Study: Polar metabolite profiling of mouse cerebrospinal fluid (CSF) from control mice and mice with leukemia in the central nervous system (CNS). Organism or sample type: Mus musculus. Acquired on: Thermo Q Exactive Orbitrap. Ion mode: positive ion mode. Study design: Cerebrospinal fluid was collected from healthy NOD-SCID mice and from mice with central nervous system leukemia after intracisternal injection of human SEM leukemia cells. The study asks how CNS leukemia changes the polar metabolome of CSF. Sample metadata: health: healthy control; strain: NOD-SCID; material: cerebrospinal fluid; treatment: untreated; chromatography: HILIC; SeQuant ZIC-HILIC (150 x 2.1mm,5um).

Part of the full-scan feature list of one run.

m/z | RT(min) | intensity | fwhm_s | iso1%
95.060 | 3.66 | 1.2e7 | 21 | 6
450.932 | 3.71 | 9.4e6 | 24 | 16
477.949 | 3.71 | 5.3e6 | 54 | -
118.122 | 3.76 | 7.9e6 | 21 | 7
83.060 | 3.79 | 5.1e6 | 22 | -
269.046 | 3.79 | 3.1e6 | 11 | 13
131.034 | 3.82 | 4.0e6 | 13 | -
171.076 | 3.84 | 8.6e6 | 29 | 9
168.065 | 3.84 | 6.1e6 | 17 | 9
150.076 | 3.92 | 5.8e6 | 25 | 5
150.112 | 3.95 | 4.0e6 | 13 | 7
343.113 | 3.97 | 1.8e7 | 24 | 15
445.977 | 4.03 | 9.1e7 | 65 | 17
257.076 | 4.05 | 1.1e8 | 70 | 11
157.097 | 4.05 | 8.1e6 | 35 | 8
213.087 | 4.05 | 5.8e6 | 62 | -
104.070 | 4.05 | 2.7e6 | 33 | -
172.060 | 4.08 | 9.2e7 | 17 | 8
144.982 | 4.08 | 4.2e6 | 30 | 5
154.050 | 4.08 | 3.8e6 | 19 | 9
215.102 | 4.11 | 1.4e7 | 44 | 10
176.091 | 4.11 | 5.2e6 | 29 | 8
180.086 | 4.13 | 1.6e7 | 33 | 7
279.154 | 4.19 | 3.7e6 | 29 | -
125.071 | 4.26 | 1.4e7 | 10 | -
174.076 | 4.26 | 1.0e7 | 49 | 8
130.050 | 4.29 | 1.5e7 | 14 | 5
139.050 | 4.29 | 5.8e6 | 19 | 7
83.060 | 4.34 | 4.5e6 | 19 | -
162.076 | 4.37 | 1.4e7 | 41 | 6
127.039 | 4.40 | 2.8e6 | 44 | -
143.081 | 4.42 | 1.8e8 | 22 | 7
125.071 | 4.48 | 2.0e7 | 25 | 7
202.071 | 4.48 | 4.5e6 | 11 | 8
114.066 | 4.53 | 5.3e7 | 8 | 4
186.076 | 4.55 | 7.1e6 | 22 | 9
117.085 | 4.58 | 1.3e7 | 16 | 4
187.107 | 4.58 | 3.5e6 | 46 | 9
287.123 | 4.58 | 3.2e6 | 30 | 15
251.102 | 4.58 | 2.9e6 | 27 | -
129.066 | 4.63 | 5.2e6 | 14 | 6
269.112 | 4.63 | 3.5e6 | 51 | -
142.050 | 4.63 | 2.9e6 | 40 | -
83.060 | 4.66 | 4.3e6 | 14 | -
245.112 | 4.66 | 3.3e6 | 60 | 11
221.110 | 4.69 | 1.0e7 | 11 | 11
240.078 | 4.69 | 3.4e6 | 14 | -
130.159 | 4.71 | 2.6e7 | 14 | 8
192.086 | 4.82 | 1.8e7 | 29 | -
201.087 | 4.82 | 1.5e7 | 40 | 9
120.065 | 4.85 | 7.1e6 | 17 | 5
158.117 | 4.85 | 6.4e6 | 22 | 9
289.054 | 4.85 | 3.7e6 | 21 | 16
102.055 | 4.87 | 3.7e6 | 11 | -
206.102 | 4.95 | 3.1e6 | 40 | -
166.086 | 4.98 | 3.8e7 | 21 | 10
120.081 | 4.98 | 2.6e7 | 24 | 8
102.055 | 4.98 | 4.1e6 | 38 | -
176.113 | 5.00 | 4.4e7 | 22 | -
129.104 | 5.00 | 2.4e7 | 22 | -
222.097 | 5.00 | 5.1e6 | 16 | -
175.110 | 5.00 | 3.6e6 | 21 | -
83.060 | 5.08 | 4.4e6 | 32 | -
195.076 | 5.11 | 3.0e6 | 25 | 11
210.133 | 5.14 | 2.7e6 | 19 | 10
202.071 | 5.22 | 6.9e6 | 24 | -
120.065 | 5.22 | 6.4e6 | 19 | -
173.092 | 5.35 | 1.1e8 | 21 | 8
83.060 | 5.35 | 3.6e6 | 6 | -
155.081 | 5.40 | 1.1e7 | 49 | -
129.066 | 5.40 | 4.4e6 | 17 | 6
111.055 | 5.43 | 8.8e6 | 17 | 5
144.065 | 5.43 | 2.7e6 | 82 | 6
83.060 | 5.45 | 4.3e6 | 10 | -
144.102 | 5.45 | 3.6e6 | 19 | 8
220.117 | 5.48 | 1.4e7 | 97 | 10
414.005 | 5.51 | 1.3e8 | 71 | 16
809.976 | 5.51 | 2.3e7 | 55 | 34
120.065 | 5.51 | 3.5e6 | 8 | -
86.096 | 5.51 | 2.7e6 | 8 | -
83.060 | 5.61 | 4.2e6 | 6 | -
215.066 | 5.72 | 9.3e6 | 14 | 10
590.052 | 5.72 | 4.5e6 | 13 | 27
192.086 | 5.74 | 8.0e7 | 30 | 8
146.081 | 5.74 | 5.0e6 | 27 | 7
164.092 | 5.74 | 4.6e6 | 29 | 7
141.066 | 5.74 | 3.8e6 | 14 | 9
415.097 | 5.74 | 3.5e6 | 11 | 21
287.087 | 5.74 | 3.3e6 | 13 | 12
118.122 | 5.77 | 4.4e7 | 14 | 6
148.060 | 5.77 | 9.0e6 | 81 | 6
76.076 | 5.77 | 6.3e6 | 14 | 3
144.982 | 5.77 | 5.6e6 | 22 | 5
118.086 | 5.80 | 2.7e7 | 6 | -
204.123 | 5.82 | 1.0e7 | 16 | 9
217.118 | 5.82 | 3.6e6 | 17 | 11
232.081 | 5.82 | 3.4e6 | 92 | 12
186.076 | 5.85 | 3.8e6 | 27 | 9
158.045 | 5.85 | 3.7e6 | 14 | 6
142.050 | 5.85 | 2.8e6 | 257 | -
